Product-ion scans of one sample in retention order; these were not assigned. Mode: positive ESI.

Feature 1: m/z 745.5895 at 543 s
{"peakList": {"745.5820": 999, "744.0095": 36, "743.9626": 61, "743.8291": 24, "743.5657": 221, "743.4799": 71, "743.3981": 25, "742.9722": 28, "742.8175": 26, "742.4818": 81, "741.5774": 45, "691.4824": 23, "558.0222": 22, "486.2883": 25, "383.2280": 24, "310.3032": 24, "309.2793": 34, "218.0451": 25, "175.1326": 22, "135.1179": 25, "115.0707": 22, "97.0644": 35}}

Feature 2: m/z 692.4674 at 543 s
{"peakList": {"692.4656": 999, "690.9500": 176, "690.5594": 143, "690.4945": 190, "689.9792": 236, "689.4971": 296, "689.4417": 139, "689.0156": 217, "688.4749": 176, "673.9952": 166, "646.9145": 171, "620.0314": 171, "494.2739": 157, "366.2416": 139, "339.3134": 139, "309.2843": 194, "309.2492": 143, "190.9101": 194, "183.2172": 134, "175.0847": 134, "136.0742": 157, "111.0833": 143}}

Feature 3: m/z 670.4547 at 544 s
{"peakList": {"670.4467": 999, "668.6424": 449, "668.4641": 797, "668.1133": 370, "667.5032": 730, "667.4547": 651, "667.3784": 426, "666.6547": 337, "633.9125": 314, "633.6043": 359, "596.7629": 337, "496.3307": 359, "411.2926": 314, "385.2348": 382, "363.2886": 539, "323.2595": 359, "319.3277": 303, "309.2818": 673, "283.2628": 528, "250.1463": 348, "225.0736": 370, "109.0996": 325}}

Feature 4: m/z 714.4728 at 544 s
{"peakList": {"714.4719": 999, "712.5458": 145, "712.4930": 230, "712.4036": 87, "711.9918": 170, "711.5672": 270, "711.4952": 190, "710.9713": 129, "486.3199": 85, "323.2574": 94, "309.2802": 85, "295.1632": 118, "291.2310": 87, "283.2678": 132, "278.9294": 82, "269.2361": 80, "265.2618": 94, "261.2143": 82, "153.0895": 89, "137.1085": 87, "108.0916": 91, "99.0822": 87}}

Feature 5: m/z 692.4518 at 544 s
{"peakList": {"690.4714": 999, "689.9445": 317, "689.5081": 653, "689.4217": 403, "688.7075": 595, "680.5219": 288, "627.6458": 259, "549.6153": 346, "497.3830": 240, "433.2269": 259, "409.2321": 298, "408.3565": 259, "375.2180": 394, "323.2616": 240, "311.3286": 326, "309.2829": 355, "307.2654": 240, "305.2611": 250, "243.1913": 365, "190.9037": 384, "121.0999": 230, "115.0887": 259}}

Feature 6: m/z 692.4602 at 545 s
{"peakList": {"692.4610": 999, "690.5240": 131, "690.4847": 156, "690.4324": 145, "689.4642": 204, "689.2844": 100, "688.9675": 128, "674.0689": 121, "652.9186": 124, "648.4987": 111, "601.3297": 149, "505.1979": 93, "354.2109": 111, "309.2811": 142, "295.1590": 97, "282.2709": 124, "227.1508": 93, "173.1317": 97, "173.0526": 93, "134.0793": 114, "123.0409": 107, "111.1173": 124}}

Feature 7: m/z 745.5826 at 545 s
{"peakList": {"745.5775": 999, "743.9890": 146, "743.5646": 703, "743.4974": 270, "743.0118": 108, "742.5849": 256, "742.5123": 71, "741.5920": 88, "657.4359": 73, "559.2881": 64, "396.9334": 75, "349.2750": 93, "323.2575": 91, "307.2647": 84, "301.0679": 77, "295.2248": 99, "281.8606": 82, "199.1435": 108, "184.0701": 104, "179.1808": 73, "117.0632": 80, "89.0597": 62}}

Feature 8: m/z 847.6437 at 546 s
{"peakList": {"847.6481": 999, "846.1077": 139, "846.0384": 84, "845.6292": 468, "845.5663": 167, "845.0670": 347, "844.6591": 100, "844.5478": 498, "844.4893": 87, "844.0460": 343, "843.5954": 63, "843.5468": 127, "768.2554": 72, "762.5067": 91, "760.5074": 57, "527.3793": 60, "407.2606": 63, "323.2618": 60, "309.2737": 64, "307.2625": 87, "283.2686": 120, "117.0882": 57}}

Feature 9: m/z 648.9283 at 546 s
{"peakList": {"646.9392": 692, "646.7245": 307, "646.5493": 466, "646.5029": 636, "646.4612": 806, "645.4680": 999, "600.9048": 431, "511.2639": 363, "430.2462": 318, "413.2196": 295, "378.1234": 352, "325.2703": 363, "309.3108": 307, "309.2745": 556, "274.2372": 295, "265.2080": 386, "261.1236": 284, "220.1000": 340, "190.1650": 295, "166.1251": 284, "125.0962": 454, "106.9620": 318}}

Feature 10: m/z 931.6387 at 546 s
{"peakList": {"931.6359": 999, "929.6940": 459, "929.5650": 99, "929.1038": 202, "928.5983": 315, "928.1058": 164, "927.6671": 335, "927.5718": 209, "878.2373": 103, "877.8740": 96, "868.5510": 154, "851.0472": 120, "847.0251": 99, "846.0453": 116, "842.5441": 113, "838.0253": 106, "808.0191": 99, "460.2940": 123, "459.2513": 110, "353.3096": 96, "325.2788": 103, "267.2117": 120}}

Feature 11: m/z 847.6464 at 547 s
{"peakList": {"847.6500": 999, "846.0638": 199, "845.6333": 336, "845.5571": 218, "845.4662": 59, "845.0586": 213, "844.6110": 101, "844.5526": 357, "844.1885": 48, "844.0640": 127, "843.6309": 103, "843.5424": 256, "760.9839": 46, "524.3622": 54, "493.3120": 47, "325.2163": 45, "312.3003": 74, "309.2838": 45, "307.2609": 56, "305.2474": 76, "261.1447": 48, "233.1833": 57}}

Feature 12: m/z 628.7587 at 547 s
{"peakList": {"628.7610": 999, "626.4944": 135, "626.4272": 126, "625.4529": 129, "450.9846": 80, "397.2513": 71, "382.3650": 74, "373.2433": 74, "358.7230": 77, "321.1226": 88, "319.1835": 82, "317.1712": 88, "312.3051": 74, "310.2841": 71, "267.1858": 99, "247.2355": 71, "231.2169": 104, "226.0427": 110, "215.1518": 88, "199.0433": 77, "181.0809": 74, "117.0914": 82}}

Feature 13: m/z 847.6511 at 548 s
{"peakList": {"847.6479": 999, "846.0677": 45, "845.6356": 315, "845.5439": 63, "845.0645": 47, "844.6122": 62, "844.5565": 108, "844.0862": 40, "843.5422": 108, "841.7070": 38, "763.0564": 38, "749.6959": 39, "711.4593": 36, "368.2469": 40, "323.2570": 37, "309.2757": 40, "273.1313": 34, "255.1679": 34, "247.7890": 51, "190.8867": 34, "171.1377": 36, "108.0841": 48}}

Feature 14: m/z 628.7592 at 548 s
{"peakList": {"628.7589": 999, "626.8820": 75, "626.5002": 153, "626.0422": 112, "625.9372": 75, "625.5010": 112, "625.4484": 97, "526.3410": 75, "476.8594": 87, "396.3731": 75, "273.1893": 81, "232.1612": 81, "231.1359": 94, "190.8987": 112, "187.1345": 103, "186.1064": 78, "139.1197": 115, "113.0623": 78, "109.0850": 94, "106.0659": 81, "89.0565": 81, "87.0460": 81}}

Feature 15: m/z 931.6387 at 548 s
{"peakList": {"931.6409": 999, "930.1021": 120, "929.6771": 421, "929.1384": 105, "929.0568": 115, "928.6877": 95, "928.6385": 93, "928.5809": 100, "927.5792": 93, "910.6183": 125, "857.0712": 76, "844.0297": 100, "843.5293": 91, "836.0312": 76, "810.4868": 81, "655.8643": 86, "647.4047": 91, "586.2432": 78, "383.2191": 83, "309.2830": 88, "205.0825": 76, "121.1076": 76}}

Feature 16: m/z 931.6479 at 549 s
{"peakList": {"931.6386": 999, "930.0979": 55, "929.6600": 238, "929.5849": 82, "929.1625": 47, "929.0670": 48, "928.8800": 51, "928.6933": 95, "928.6350": 85, "928.5861": 82, "928.4790": 60, "927.9272": 73, "927.6356": 108, "927.5156": 85, "847.5496": 106, "844.5488": 68, "768.5105": 55, "684.4189": 48, "667.1424": 50, "283.2654": 55, "175.1312": 55, "117.0918": 51}}

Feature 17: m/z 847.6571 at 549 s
{"peakList": {"846.0433": 253, "845.7716": 289, "845.6337": 999, "845.5518": 476, "845.0504": 361, "844.6404": 259, "844.5425": 355, "844.1622": 271, "844.0460": 488, "843.5563": 638, "840.0623": 247, "835.0739": 229, "707.1618": 229, "545.3712": 229, "393.2529": 253, "309.2832": 289, "307.2697": 211, "206.1406": 211, "179.1428": 223, "173.1241": 217, "173.0742": 235, "157.1232": 247}}

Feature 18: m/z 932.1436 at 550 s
{"peakList": {"932.1457": 999, "930.6401": 289, "930.5213": 50, "929.6780": 197, "929.6007": 78, "929.1356": 57, "929.0827": 84, "928.6984": 64, "928.5543": 54, "928.5048": 58, "848.5540": 85, "847.5289": 47, "845.0562": 55, "844.5713": 60, "800.7986": 57, "765.4910": 52, "303.2246": 52, "253.9760": 47, "203.1486": 55, "201.1632": 47, "199.1020": 47, "117.0800": 47}}

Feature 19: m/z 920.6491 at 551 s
{"peakList": {"918.6468": 283, "918.1009": 585, "917.6309": 631, "917.1232": 999, "916.6217": 549, "894.6195": 210, "894.1099": 125, "893.6254": 145, "841.0576": 161, "835.0478": 223, "834.5511": 164, "789.0280": 118, "640.4969": 122, "563.3857": 158, "561.3271": 145, "491.3005": 122, "394.3447": 118, "360.2411": 125, "244.1644": 197, "233.1793": 122, "215.1386": 118, "101.1040": 118}}

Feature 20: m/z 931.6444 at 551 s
{"peakList": {"931.6415": 999, "930.1263": 73, "929.6896": 135, "929.6295": 52, "929.5215": 44, "928.6760": 55, "928.5865": 58, "927.6483": 83, "849.0491": 50, "848.0711": 82, "844.5724": 62, "844.0955": 50, "844.0494": 54, "777.0346": 41, "682.9131": 42, "525.3461": 46, "465.3164": 46, "417.2514": 40, "328.9909": 41, "323.2598": 44, "309.2742": 46, "243.1922": 50}}

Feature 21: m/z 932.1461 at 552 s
{"peakList": {"932.1400": 999, "930.6359": 210, "930.5774": 66, "929.6751": 214, "929.1028": 53, "928.6632": 134, "928.5884": 76, "928.4871": 68, "921.1354": 44, "916.0160": 45, "869.6181": 40, "853.0682": 59, "849.0466": 52, "848.0684": 41, "848.0016": 43, "847.5642": 48, "834.4240": 54, "760.5340": 46, "695.9449": 40, "635.4536": 43, "522.2374": 41, "229.1087": 43}}

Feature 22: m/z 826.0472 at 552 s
{"peakList": {"826.0451": 999, "824.5471": 640, "824.0750": 385, "823.5853": 679, "823.0406": 542, "822.6266": 359, "822.5366": 326, "822.0433": 476, "806.0510": 241, "746.4805": 274, "674.4102": 196, "671.1301": 196, "663.3925": 202, "519.3504": 209, "335.2770": 222, "327.2878": 241, "309.2799": 529, "307.2636": 274, "283.2659": 215, "228.2344": 235, "159.1383": 255, "117.0948": 196}}

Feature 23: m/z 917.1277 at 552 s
{"peakList": {"917.1146": 999, "915.6235": 370, "914.6993": 105, "914.6237": 120, "914.1031": 259, "913.6434": 130, "913.5964": 170, "913.0853": 139, "912.6245": 120, "894.6263": 142, "838.4321": 102, "829.5519": 139, "461.2393": 108, "360.2577": 176, "324.2623": 120, "311.2983": 194, "302.2110": 176, "273.1855": 163, "215.1382": 145, "186.1214": 200, "157.1236": 160, "117.0938": 191}}

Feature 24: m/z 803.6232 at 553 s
{"peakList": {"803.6218": 999, "802.0444": 59, "801.6053": 311, "801.5367": 180, "801.4454": 28, "801.0165": 113, "800.8459": 47, "800.5760": 64, "800.5297": 88, "800.0275": 99, "799.8716": 28, "799.5689": 39, "799.5230": 56, "575.8682": 30, "463.2671": 30, "311.2978": 59, "309.2766": 64, "307.2669": 46, "265.0574": 27, "263.1281": 30, "217.1119": 29, "111.0808": 39}}

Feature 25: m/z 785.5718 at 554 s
{"peakList": {"785.5816": 949, "784.0280": 126, "783.5389": 234, "783.0194": 483, "782.7900": 106, "782.5193": 572, "782.0235": 999, "781.6226": 170, "781.5868": 112, "781.5126": 234, "757.9507": 100, "550.1387": 103, "326.2669": 117, "311.2969": 145, "309.2875": 204, "307.2646": 123, "299.2935": 117, "285.1747": 109, "251.1854": 92, "215.1509": 92, "166.1183": 100, "85.1092": 100}}

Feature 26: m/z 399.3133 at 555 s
{"peakList": {"399.3081": 999, "397.4248": 155, "397.3534": 39, "397.3244": 29, "397.2897": 46, "396.4114": 24, "396.3745": 31, "361.1699": 28, "357.1893": 24, "288.0677": 29, "247.0871": 27, "222.9081": 24, "215.1660": 25, "215.1325": 38, "210.1121": 27, "190.8977": 37, "175.1087": 29, "162.0994": 22, "147.1209": 32, "133.1032": 25, "131.9743": 23, "108.0924": 23}}

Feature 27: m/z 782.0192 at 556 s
{"peakList": {"782.0278": 999, "780.4829": 302, "780.1490": 263, "780.0063": 348, "779.6434": 263, "779.5139": 486, "779.0147": 316, "778.4971": 414, "777.9632": 283, "762.5751": 316, "752.2544": 237, "586.4113": 289, "501.2829": 250, "453.2932": 237, "311.2974": 296, "307.2569": 368, "243.1200": 250, "234.8325": 223, "205.1431": 237, "175.1330": 447, "137.1054": 269, "117.0929": 401}}

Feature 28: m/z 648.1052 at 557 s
{"peakList": {"648.1085": 999, "646.4657": 155, "646.0756": 96, "645.4696": 271, "645.4310": 265, "644.4412": 119, "634.5997": 86, "607.4531": 142, "397.2711": 83, "347.2032": 109, "331.2038": 83, "286.9839": 93, "275.2151": 102, "272.2003": 162, "267.0819": 86, "235.1518": 119, "203.0508": 109, "145.1069": 89, "135.1275": 102, "130.0527": 99, "81.0326": 93, "80.9485": 83}}

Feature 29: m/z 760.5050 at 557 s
{"peakList": {"760.5085": 999, "758.6307": 126, "758.5755": 193, "758.5302": 210, "758.4945": 228, "758.0104": 498, "757.6171": 130, "757.4932": 316, "757.4056": 144, "757.1370": 133, "757.0136": 207, "691.9307": 137, "660.0879": 123, "595.4678": 200, "408.7801": 161, "371.7992": 119, "311.2935": 165, "309.2852": 273, "283.2654": 140, "199.1336": 116, "165.0973": 130, "145.0899": 119}}

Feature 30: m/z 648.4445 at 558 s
{"peakList": {"648.4373": 999, "646.9263": 78, "646.5756": 84, "646.4451": 92, "645.9509": 64, "645.5524": 72, "645.4728": 154, "645.4160": 130, "640.8184": 97, "634.0459": 68, "554.3668": 68, "508.2779": 66, "496.9745": 70, "481.2087": 60, "438.2847": 64, "346.2278": 58, "305.8714": 123, "302.2100": 74, "215.1463": 95, "175.1335": 64, "115.0781": 88, "82.0336": 62}}

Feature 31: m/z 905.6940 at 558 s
{"peakList": {"905.6893": 999, "904.1360": 94, "903.6724": 234, "903.5947": 125, "902.6002": 158, "902.0761": 102, "897.4949": 84, "835.5734": 94, "826.0389": 117, "791.5002": 86, "737.5110": 112, "683.4115": 81, "645.4257": 117, "595.8790": 79, "527.3213": 79, "510.0742": 81, "410.3663": 102, "302.2181": 89, "215.1264": 145, "206.1465": 97, "97.0658": 99, "86.0899": 86}}

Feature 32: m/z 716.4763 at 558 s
{"peakList": {"716.4822": 999, "714.9705": 216, "714.5473": 395, "714.4785": 335, "713.9949": 276, "713.5720": 544, "713.4799": 537, "664.4321": 313, "638.2067": 231, "467.3082": 291, "459.3402": 231, "443.3284": 253, "351.2083": 239, "312.2966": 351, "311.2963": 477, "309.2763": 455, "307.2559": 455, "291.2281": 216, "265.2527": 216, "249.9155": 269, "169.0902": 246, "163.1522": 261}}

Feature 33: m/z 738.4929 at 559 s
{"peakList": {"738.5035": 999, "736.6539": 132, "736.5194": 284, "735.9965": 218, "735.5973": 156, "735.5233": 281, "735.0272": 142, "708.2323": 135, "655.9959": 132, "605.4073": 132, "579.5251": 111, "502.3401": 121, "451.3974": 135, "411.3654": 170, "311.3043": 163, "265.2566": 114, "259.2236": 114, "249.1932": 101, "195.8070": 128, "193.0887": 121, "133.0900": 121, "79.0652": 139}}

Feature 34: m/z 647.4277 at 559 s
{"peakList": {"645.4884": 487, "645.4459": 999, "644.4504": 260, "641.2004": 366, "607.6979": 268, "581.4209": 268, "547.8602": 244, "525.3385": 236, "487.3852": 236, "487.2499": 244, "487.2106": 236, "479.3164": 300, "435.2835": 317, "417.2667": 252, "350.2125": 284, "337.1077": 236, "333.1778": 260, "323.2943": 252, "233.1769": 430, "233.0817": 260, "186.1269": 268, "117.0940": 341}}

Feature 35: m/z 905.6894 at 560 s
{"peakList": {"905.6825": 999, "904.0751": 140, "903.7082": 125, "903.6381": 242, "903.5881": 245, "903.1120": 146, "902.6993": 140, "902.5886": 96, "902.0918": 111, "901.5957": 163, "866.7938": 105, "827.0412": 96, "826.0519": 111, "824.5287": 105, "761.5239": 93, "439.2784": 117, "368.3142": 143, "313.2920": 93, "309.2731": 96, "211.1707": 99, "188.1283": 105, "185.1156": 102}}

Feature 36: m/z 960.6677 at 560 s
{"peakList": {"960.6641": 999, "959.1396": 120, "959.0369": 100, "958.9878": 143, "958.6971": 180, "958.6629": 155, "958.3418": 94, "958.1851": 278, "957.9974": 318, "957.6709": 252, "957.0632": 146, "956.7072": 200, "956.5913": 132, "913.6087": 94, "880.5870": 112, "874.0797": 103, "603.4522": 103, "603.3248": 89, "309.2699": 209, "175.1356": 117, "117.0936": 120, "87.0476": 94}}

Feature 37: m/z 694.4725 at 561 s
{"peakList": {"694.4699": 999, "692.5962": 278, "692.4806": 228, "692.1614": 285, "691.5533": 183, "691.4623": 341, "691.0002": 424, "681.7303": 240, "676.6691": 240, "674.5875": 221, "638.6920": 360, "525.3163": 215, "523.3843": 183, "417.2686": 183, "331.1174": 190, "307.2660": 620, "306.3182": 196, "195.1325": 304, "190.9057": 626, "133.0925": 177, "113.1069": 196, "97.1025": 177}}

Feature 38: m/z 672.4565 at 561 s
{"peakList": {"672.4550": 999, "669.9724": 692, "669.5104": 692, "669.4440": 826, "669.3526": 557, "668.9707": 672, "643.1063": 672, "634.5738": 653, "501.3292": 634, "443.2513": 576, "421.2454": 615, "401.1892": 595, "361.2575": 538, "361.2311": 634, "345.1383": 595, "333.2105": 557, "279.2036": 538, "261.1253": 615, "251.0178": 711, "149.1278": 557, "133.1011": 576, "133.0865": 595}}

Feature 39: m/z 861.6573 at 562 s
{"peakList": {"861.6613": 999, "859.6407": 446, "859.5656": 99, "859.0746": 129, "858.6594": 80, "858.5818": 113, "858.2050": 96, "858.0762": 133, "857.5694": 209, "836.9127": 76, "783.0428": 90, "782.5342": 163, "781.5143": 94, "778.5211": 96, "776.4988": 115, "729.4515": 96, "523.1644": 126, "361.2408": 78, "323.2602": 94, "309.2711": 94, "281.2519": 80, "109.1019": 99}}

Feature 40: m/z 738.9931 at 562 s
{"peakList": {"738.9994": 491, "737.4921": 999, "736.9943": 110, "736.5412": 146, "735.4980": 229, "597.3834": 80, "581.5322": 86, "539.4333": 113, "537.4067": 92, "437.7494": 92, "422.2838": 77, "393.3596": 80, "323.2443": 92, "311.3033": 169, "309.2846": 119, "307.2670": 140, "279.0522": 80, "233.1596": 104, "200.1500": 80, "175.1336": 125, "137.1089": 80, "109.0999": 77}}

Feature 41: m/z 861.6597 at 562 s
{"peakList": {"861.6682": 999, "860.0598": 58, "859.6440": 316, "859.5820": 97, "859.5519": 93, "858.7768": 38, "858.6840": 41, "858.5723": 186, "858.0866": 97, "857.5648": 87, "779.5189": 37, "692.4486": 38, "555.0751": 36, "553.6539": 42, "524.2634": 34, "501.8891": 34, "413.2398": 37, "299.1507": 42, "265.0996": 34, "191.1414": 33, "101.0951": 34, "81.0701": 38}}

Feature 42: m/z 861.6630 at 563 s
{"peakList": {"861.6614": 999, "860.1171": 45, "859.8098": 35, "859.6426": 309, "859.5798": 146, "859.0746": 86, "858.9071": 43, "858.6674": 95, "858.5740": 152, "858.0811": 44, "857.5247": 40, "857.0698": 36, "819.5270": 41, "812.8396": 33, "766.9032": 38, "634.5557": 43, "458.2774": 41, "449.3473": 44, "437.2865": 36, "329.1511": 37, "273.1898": 56, "215.1408": 51}}

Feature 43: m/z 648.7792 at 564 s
{"peakList": {"648.7712": 999, "646.9083": 53, "646.4895": 74, "646.4425": 57, "646.0490": 42, "645.5072": 52, "643.8654": 59, "615.5291": 50, "496.3358": 42, "409.2775": 45, "369.3434": 45, "325.2772": 46, "299.0634": 43, "273.1926": 81, "244.1667": 42, "227.8201": 52, "206.1392": 42, "205.1431": 52, "191.1816": 52, "167.1096": 45, "157.1042": 70, "81.0300": 64}}

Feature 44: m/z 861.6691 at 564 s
{"peakList": {"861.6625": 999, "860.0674": 101, "859.6357": 224, "859.5793": 84, "859.0469": 75, "858.6549": 52, "858.5518": 74, "858.0539": 55, "857.6588": 74, "829.8278": 42, "787.4708": 52, "782.0330": 72, "775.5765": 67, "769.4800": 45, "757.7601": 45, "704.4203": 43, "590.2847": 46, "375.1998": 42, "264.1806": 41, "185.1133": 45, "137.1039": 46, "115.0887": 43}}

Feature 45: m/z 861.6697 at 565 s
{"peakList": {"861.6672": 999, "860.0610": 78, "859.6575": 72, "859.5407": 75, "859.0615": 78, "858.6816": 37, "858.5749": 47, "858.0631": 47, "857.6663": 53, "857.5539": 38, "803.8741": 35, "803.2094": 42, "782.0211": 43, "779.0273": 75, "776.9834": 44, "323.2721": 43, "309.2830": 39, "275.1864": 36, "261.0903": 36, "255.2327": 54, "216.1312": 36, "145.1054": 34}}

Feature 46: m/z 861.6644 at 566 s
{"peakList": {"861.6668": 999, "860.0750": 87, "859.6580": 174, "859.0414": 79, "858.7045": 88, "858.5806": 164, "858.0814": 54, "858.0441": 54, "857.6523": 61, "857.5742": 80, "802.9018": 74, "797.9233": 47, "794.9387": 43, "779.5180": 48, "779.4479": 47, "759.5067": 52, "716.1240": 45, "692.5657": 44, "545.3817": 43, "360.2551": 39, "326.2998": 47, "283.2012": 48}}

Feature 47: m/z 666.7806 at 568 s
{"peakList": {"666.7800": 999, "664.4698": 306, "663.5020": 175, "663.4448": 544, "623.4340": 180, "558.2388": 149, "551.3430": 230, "550.3514": 149, "495.2650": 185, "466.2940": 130, "402.2525": 149, "318.3007": 135, "311.3019": 126, "286.8602": 130, "284.8563": 149, "269.1364": 122, "247.8226": 135, "237.1237": 153, "232.1141": 126, "189.1127": 130, "186.1268": 149, "175.1375": 198}}

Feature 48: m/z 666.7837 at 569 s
{"peakList": {"666.7808": 999, "664.9570": 413, "664.5127": 304, "664.4567": 782, "663.5436": 304, "663.4787": 825, "661.7725": 348, "660.8068": 282, "609.1008": 282, "608.3958": 304, "571.3560": 282, "510.3852": 391, "495.2651": 489, "320.1880": 326, "268.2705": 282, "220.1445": 315, "214.1389": 348, "209.0761": 271, "175.1157": 521, "99.0752": 348, "99.0427": 271, "97.0634": 402}}

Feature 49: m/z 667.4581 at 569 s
{"peakList": {"667.4513": 999, "665.5760": 259, "665.4716": 327, "665.3876": 237, "630.6354": 101, "540.2797": 76, "525.3348": 90, "503.2943": 90, "455.9860": 74, "451.8012": 87, "438.7929": 98, "421.3470": 101, "309.1531": 90, "298.1267": 82, "285.8513": 87, "267.2704": 74, "265.1815": 76, "251.1261": 85, "195.1523": 76, "157.1214": 101, "115.0767": 79, "99.0826": 82}}

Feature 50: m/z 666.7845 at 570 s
{"peakList": {"666.7789": 999, "664.4664": 335, "664.0672": 81, "663.7596": 87, "663.4679": 476, "649.6320": 133, "638.4655": 95, "532.4475": 95, "496.8283": 130, "440.2006": 84, "384.1570": 87, "335.2335": 92, "327.0793": 95, "307.2643": 98, "285.8577": 92, "217.1586": 115, "203.0575": 113, "151.0720": 87, "117.0959": 130, "101.1011": 107}}

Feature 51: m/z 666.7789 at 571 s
{"peakList": {"666.7720": 999, "664.9448": 215, "664.7847": 363, "664.7465": 340, "664.4628": 481, "663.4603": 696, "663.4102": 363, "552.3471": 281, "541.3744": 222, "540.0198": 229, "439.2080": 377, "372.2800": 215, "371.2409": 474, "286.8613": 266, "285.8574": 252, "234.1314": 200, "227.8169": 237, "195.1453": 237, "175.1321": 355, "133.0482": 281, "81.0737": 252, "81.0208": 244}}

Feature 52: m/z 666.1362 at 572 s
{"peakList": {"664.5275": 218, "664.4628": 491, "663.4534": 999, "655.8365": 251, "583.4055": 162, "576.9667": 229, "552.3721": 201, "495.1971": 162, "474.3133": 229, "439.8020": 167, "438.3009": 151, "407.2434": 162, "383.1411": 340, "382.9146": 223, "332.9825": 173, "305.3016": 162, "291.1528": 156, "279.2085": 190, "240.1760": 162, "192.1284": 167, "175.1421": 184, "109.1053": 218}}

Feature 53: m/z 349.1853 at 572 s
{"peakList": {"349.1817": 999, "347.2193": 45, "347.1640": 61, "291.1675": 41, "281.1173": 34, "183.0991": 37, "133.0235": 36, "92.9494": 25}}

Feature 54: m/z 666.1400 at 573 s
{"peakList": {"664.4603": 587, "663.8585": 437, "663.4725": 999, "663.4342": 986, "662.9902": 524, "632.7006": 462, "626.3571": 462, "622.4268": 350, "614.3361": 425, "607.3923": 524, "495.2645": 549, "445.2639": 350, "386.2387": 350, "385.2415": 350, "366.1395": 387, "351.2230": 599, "345.2377": 362, "283.2663": 649, "252.8266": 475, "247.8293": 387, "166.1236": 487, "115.0778": 412}}

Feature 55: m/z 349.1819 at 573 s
{"peakList": {"349.1838": 999, "347.1863": 26, "347.1643": 25, "333.1569": 25, "330.1102": 18, "327.0486": 27, "303.1573": 42, "269.1063": 46, "233.0742": 33, "123.1175": 26, "109.0657": 27}}

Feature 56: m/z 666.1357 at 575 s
{"peakList": {"664.4537": 576, "663.5284": 536, "663.4628": 999, "663.0959": 328, "616.8632": 224, "563.3801": 240, "504.3587": 280, "495.2701": 503, "452.3199": 248, "439.1992": 296, "421.2977": 280, "419.2196": 224, "385.2966": 240, "385.2319": 240, "323.1492": 304, "315.1336": 216, "301.2851": 296, "247.8284": 216, "199.1000": 288, "190.1506": 224, "175.1428": 256, "117.0904": 224}}

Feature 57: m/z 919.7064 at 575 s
{"peakList": {"919.7050": 999, "917.7048": 101, "917.6083": 90, "917.5651": 60, "917.1207": 112, "916.6082": 183, "916.1418": 115, "916.0906": 75, "915.7292": 60, "915.5991": 98, "838.5552": 60, "827.9608": 57, "805.0479": 73, "804.5316": 64, "803.4976": 59, "751.5221": 76, "593.3284": 57, "475.0089": 57, "473.2209": 59, "435.2656": 71, "309.2742": 82, "299.8941": 55}}

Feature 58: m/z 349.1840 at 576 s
{"peakList": {"349.1843": 999, "347.2523": 32, "347.1705": 47, "333.1974": 50, "332.1224": 38, "332.1049": 28, "319.2733": 37, "306.9919": 37, "303.9146": 27, "303.2500": 50, "303.1611": 54, "293.1649": 27, "291.1501": 49, "215.0068": 50, "207.0882": 49, "195.1227": 32, "190.1275": 30, "163.1460": 47, "119.0847": 42, "98.9844": 84}}

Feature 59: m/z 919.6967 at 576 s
{"peakList": {"919.7060": 999, "918.0942": 87, "917.6965": 160, "917.5914": 110, "916.1014": 117, "916.0397": 69, "915.6797": 80, "889.0811": 58, "880.0984": 69, "857.5385": 58, "841.0399": 58, "837.5779": 58, "833.3727": 61, "789.9810": 89, "600.8456": 63, "578.8267": 58, "560.3193": 99, "506.3380": 61, "345.1533": 106, "335.2905": 69, "260.9581": 58, "199.1689": 61}}

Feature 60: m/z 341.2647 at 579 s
{"peakList": {"339.3441": 999, "339.2191": 347, "277.1805": 521, "258.9616": 456, "252.0862": 434, "237.2534": 890, "221.1037": 434, "193.8719": 369, "175.9936": 434, "137.0546": 543, "127.1374": 717, "109.1091": 478, "76.0406": 651}}

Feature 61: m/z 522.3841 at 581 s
{"peakList": {"522.3850": 999, "520.2321": 89, "519.4565": 89, "519.3031": 103, "506.5485": 75, "490.5043": 75, "488.0216": 89, "477.4923": 72, "477.0633": 72, "365.1754": 72, "355.1868": 86, "352.2243": 72, "351.2277": 96, "285.1546": 133, "283.0159": 82, "265.2816": 147, "263.1279": 82, "195.0679": 82, "190.9006": 209, "175.1312": 86, "162.8952": 82, "135.0797": 82}}

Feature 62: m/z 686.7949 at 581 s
{"peakList": {"686.7981": 999, "684.9459": 79, "684.6505": 49, "684.5696": 60, "684.4524": 107, "683.9866": 105, "683.4828": 310, "669.5093": 49, "663.6129": 54, "657.3691": 54, "513.1226": 54, "403.2457": 116, "395.0206": 51, "377.2494": 49, "367.2789": 56, "367.2255": 79, "359.2570": 62, "356.9539": 49, "309.1755": 68, "295.1524": 75, "247.8288": 62, "151.0014": 49}}

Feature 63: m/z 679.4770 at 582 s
{"peakList": {"677.7903": 195, "677.5577": 101, "677.4617": 999, "677.1160": 853, "676.7941": 460, "676.0088": 104, "639.0086": 110, "525.3441": 152, "503.3035": 114, "485.3027": 130, "475.2796": 120, "467.8100": 114, "466.3122": 104, "389.2501": 120, "362.8618": 101, "305.8708": 104, "281.6899": 104, "267.1754": 234, "215.1519": 136, "176.1083": 130, "158.9799": 107, "157.1019": 185}}
